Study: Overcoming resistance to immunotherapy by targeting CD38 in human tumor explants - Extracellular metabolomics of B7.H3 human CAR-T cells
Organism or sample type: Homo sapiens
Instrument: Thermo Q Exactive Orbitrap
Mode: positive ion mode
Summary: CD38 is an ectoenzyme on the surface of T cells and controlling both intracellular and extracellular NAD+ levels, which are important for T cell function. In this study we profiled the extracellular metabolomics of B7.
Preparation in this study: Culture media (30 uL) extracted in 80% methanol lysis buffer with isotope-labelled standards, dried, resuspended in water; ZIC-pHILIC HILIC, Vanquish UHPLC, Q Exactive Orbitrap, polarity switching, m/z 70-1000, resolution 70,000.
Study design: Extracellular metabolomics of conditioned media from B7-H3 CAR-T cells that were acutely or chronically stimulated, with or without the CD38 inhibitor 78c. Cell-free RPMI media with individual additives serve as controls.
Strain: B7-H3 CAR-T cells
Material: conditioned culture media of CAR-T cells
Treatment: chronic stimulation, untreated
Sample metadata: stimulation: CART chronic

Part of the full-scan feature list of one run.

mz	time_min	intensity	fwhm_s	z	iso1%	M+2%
121.040	3.65	8.4e5	13	-	-	-
138.019	3.65	6.0e5	12	-	-	-
215.054	3.65	4.3e5	16	-	-	-
150.066	3.65	4.1e5	21	-	-	-
233.077	3.65	3.4e5	14	-	-	-
215.066	3.67	7.5e5	10	-	-	-
145.072	3.69	2.8e6	15	-	-	-
283.104	3.69	1.3e6	21	1	19	-
170.021	3.69	1.1e6	6	-	-	-
116.046	3.69	8.6e5	16	-	-	-
102.066	3.69	6.9e5	16	-	-	-
106.065	3.69	5.3e5	14	-	-	-
193.097	3.69	3.8e5	17	-	-	-
352.032	3.69	3.1e5	17	-	-	-
195.081	3.71	1.2e6	15	-	-	-
214.088	3.71	7.3e5	10	-	-	-
399.128	3.71	5.8e5	20	-	-	-
73.040	3.71	5.3e5	16	-	-	-
115.039	3.71	4.2e5	17	-	-	-
135.067	3.71	3.0e5	21	-	-	-
346.145	3.73	2.1e6	12	-	-	-
384.129	3.73	1.3e6	35	-	-	-
273.059	3.73	1.2e6	15	-	-	-
170.072	3.77	1.5e6	13	-	-	-
118.123	3.77	1.2e6	16	-	-	-
170.142	3.77	1.1e6	15	-	-	-
312.130	3.77	9.2e5	22	-	-	-
376.143	3.77	6.5e5	20	-	-	-
152.066	3.77	5.9e5	17	-	-	-
170.096	3.77	5.8e5	17	-	-	-
170.065	3.77	5.4e5	13	-	-	-
152.065	3.77	4.3e5	16	-	-	-
98.071	3.79	3.1e6	6	-	-	-
140.082	3.79	2.7e6	6	-	-	-
151.098	3.79	2.2e6	5	-	-	-
122.071	3.79	2.0e6	5	-	-	-
171.078	3.79	2.0e6	14	-	-	-
110.071	3.79	1.9e6	6	-	-	-
101.071	3.79	1.6e6	5	-	-	-
136.087	3.79	1.6e6	8	-	-	-
154.098	3.79	1.6e6	5	-	-	-
155.093	3.79	1.3e6	6	-	-	-
179.093	3.79	1.3e6	5	-	-	-
209.102	3.79	1.3e6	31	-	-	-
97.076	3.79	1.3e6	6	-	-	-
181.109	3.79	1.3e6	14	-	-	-
163.098	3.79	1.2e6	6	-	-	-
111.055	3.79	1.2e6	59	-	-	-
170.023	3.79	1.1e6	13	-	-	-
193.109	3.79	1.0e6	5	-	-	-
169.109	3.79	9.5e5	5	1	17	-
139.098	3.79	8.7e5	5	-	-	-
126.103	3.79	8.5e5	7	-	-	-
168.113	3.79	8.0e5	5	-	-	-
99.055	3.79	7.7e5	16	-	-	-
164.093	3.79	7.7e5	5	-	-	-
197.104	3.79	7.7e5	5	-	-	-
165.077	3.79	7.7e5	6	-	-	-
117.066	3.79	7.5e5	6	-	-	-
138.103	3.79	7.4e5	6	-	-	-
205.109	3.79	7.3e5	8	-	-	-
175.098	3.79	7.2e5	14	-	-	-
194.104	3.79	7.2e5	7	-	-	-
148.087	3.79	6.9e5	6	-	-	-
123.066	3.79	6.9e5	7	-	-	-
191.093	3.79	6.6e5	6	-	-	-
150.103	3.79	6.6e5	6	-	-	-
145.097	3.79	6.5e5	6	-	-	-
206.104	3.79	6.4e5	6	-	-	-
208.119	3.79	6.3e5	22	-	-	-
176.093	3.79	6.1e5	14	-	-	-
217.120	3.79	6.0e5	10	-	-	-
121.040	3.79	6.0e5	6	-	-	-
111.092	3.79	5.8e5	17	-	-	-
182.093	3.79	5.7e5	20	-	-	-
141.077	3.79	5.5e5	9	-	-	-
178.098	3.79	5.5e5	15	-	-	-
178.109	3.79	5.3e5	7	-	-	-
232.119	3.79	5.2e5	24	-	-	-
177.114	3.79	5.1e5	15	-	-	-
85.076	3.79	5.1e5	9	-	-	-
152.093	3.79	4.7e5	46	-	-	-
153.077	3.79	4.6e5	17	-	-	-
183.125	3.79	4.4e5	7	-	-	-
161.083	3.79	4.4e5	8	-	-	-
189.114	3.79	4.2e5	30	-	-	-
211.119	3.79	4.1e5	15	-	-	-
153.114	3.79	4.0e5	23	-	-	-
134.071	3.79	4.0e5	8	-	-	-
180.114	3.79	4.0e5	9	-	-	-
130.098	3.79	3.9e5	8	-	-	-
172.108	3.79	3.8e5	9	-	-	-
192.125	3.79	3.7e5	14	-	-	-
226.129	3.79	3.6e5	24	-	-	-
142.061	3.79	3.6e5	8	-	-	-
210.088	3.79	3.4e5	72	-	-	-
231.098	3.79	3.3e5	21	-	-	-
269.046	3.79	3.2e5	8	-	-	-
262.129	3.79	3.1e5	37	-	-	-
177.077	3.79	3.0e5	26	-	-	-
153.068	3.79	3.0e5	6	-	-	-
231.135	3.79	2.9e5	12	-	-	-
143.082	3.81	2.4e6	16	1	11	-
307.097	3.81	1.5e6	10	-	-	-
207.124	3.81	7.9e5	132	-	-	-
118.065	3.81	7.6e5	16	-	-	-
131.034	3.83	2.7e6	13	1	6	-
162.055	3.83	1.3e6	14	-	-	-
215.103	3.83	8.2e5	27	-	-	-
122.060	3.83	6.0e5	12	-	-	-
238.107	3.83	4.4e5	30	-	-	-
247.144	3.83	4.3e5	20	-	-	-
113.023	3.83	4.0e5	15	-	-	-
74.097	3.83	3.7e5	125	-	-	-
235.008	3.83	3.6e5	12	-	-	-
170.107	3.83	3.4e5	9	-	-	-
200.201	3.85	3.5e5	67	-	-	-
75.055	3.87	5.9e5	12	-	-	-
213.087	3.87	5.6e5	27	-	-	-
170.020	3.87	5.1e5	6	-	-	-
140.071	3.87	3.1e5	16	-	-	-
124.039	3.89	1.1e6	27	-	-	-
112.112	3.89	5.2e5	66	-	-	-
220.082	3.89	4.6e5	15	-	-	-
230.139	3.89	4.1e5	37	-	-	-
103.087	3.91	1.4e6	8	-	-	-
144.102	3.91	1.2e6	40	-	-	-
96.044	3.91	4.7e5	19	-	-	-
231.084	3.91	3.7e5	30	-	-	-
196.064	3.92	1.1e6	21	-	-	-
187.225	3.92	4.9e5	163	-	-	-
184.061	3.92	4.5e5	22	-	-	-
212.055	3.92	3.1e5	29	-	-	-
137.082	3.94	2.4e6	3	-	-	-
234.134	3.94	1.3e6	40	-	-	-
154.098	3.94	1.1e6	7	-	-	-
125.082	3.94	1.1e6	15	-	-	-
152.082	3.94	9.5e5	15	-	-	-
126.055	3.94	9.4e5	55	-	-	-
193.109	3.94	9.4e5	6	-	-	-
149.082	3.94	9.2e5	6	-	-	-
155.093	3.94	8.6e5	5	-	-	-
169.109	3.94	7.5e5	6	-	-	-
117.066	3.94	7.0e5	13	-	-	-
165.114	3.94	6.1e5	8	-	-	-
142.098	3.94	5.3e5	6	-	-	-
131.082	3.94	5.3e5	14	-	-	-
144.113	3.94	4.6e5	13	-	-	-
218.103	3.94	4.6e5	29	-	-	-
195.088	3.94	3.9e5	17	-	-	-
214.108	3.94	3.8e5	35	-	-	-
222.135	3.94	2.8e5	13	-	-	-
116.071	3.96	1.2e6	31	-	-	-
357.088	3.96	9.0e5	28	1	20	-
202.071	3.96	3.3e5	13	-	-	-
172.052	3.96	3.2e5	10	-	-	-
226.180	3.96	3.0e5	41	-	-	-
224.038	3.96	2.9e5	20	-	-	-
112.039	3.98	1.1e6	5	-	-	-
207.018	3.98	5.1e5	136	-	-	-
335.133	3.98	3.9e5	27	-	-	-
222.080	3.98	3.2e5	36	-	-	-
156.066	4.00	1.3e6	16	-	-	-
175.083	4.00	1.0e6	13	-	-	-
158.081	4.00	9.8e5	32	-	-	-
197.065	4.00	8.2e5	14	-	-	-
193.002	4.00	3.8e5	31	-	-	-
190.108	4.02	2.4e6	41	1	10	-
197.129	4.02	1.9e6	21	1	12	-
343.064	4.02	1.7e6	29	1	20	-
185.038	4.02	8.2e5	21	-	-	-
410.138	4.02	6.5e5	44	-	-	-
402.127	4.02	5.8e5	35	-	-	-
329.080	4.02	5.3e5	27	-	-	-
251.114	4.02	4.1e5	17	-	-	-
257.077	4.04	1.9e6	31	1	15	-
137.082	4.04	1.6e6	9	-	-	-
190.071	4.04	3.9e5	19	-	-	-
338.342	4.04	3.8e5	34	-	-	-
173.058	4.04	3.2e5	20	-	-	-
206.081	4.04	2.9e5	16	-	-	-
253.111	4.08	1.1e6	19	-	-	-
74.060	4.10	1.1e6	16	-	-	-
140.071	4.10	4.8e5	14	-	-	-
274.090	4.12	4.3e5	20	-	-	-
257.113	4.14	3.0e6	17	1	11	-
254.112	4.14	3.7e5	16	-	-	-
355.051	4.14	3.6e5	15	-	-	-
181.090	4.16	1.9e6	29	-	-	-
257.128	4.16	1.1e6	36	1	23	-
232.082	4.16	8.9e5	16	-	-	-
162.076	4.16	5.4e5	38	-	-	-
153.058	4.16	3.0e5	19	-	-	-
228.087	4.18	1.1e6	38	1	12	-
291.116	4.18	5.6e5	28	-	-	-
140.107	4.18	3.8e5	36	-	-	-
194.081	4.20	1.1e6	25	-	-	-
271.113	4.20	6.8e5	17	-	-	-
258.108	4.21	2.9e6	17	1	10	-
481.212	4.21	2.0e6	38	-	-	-
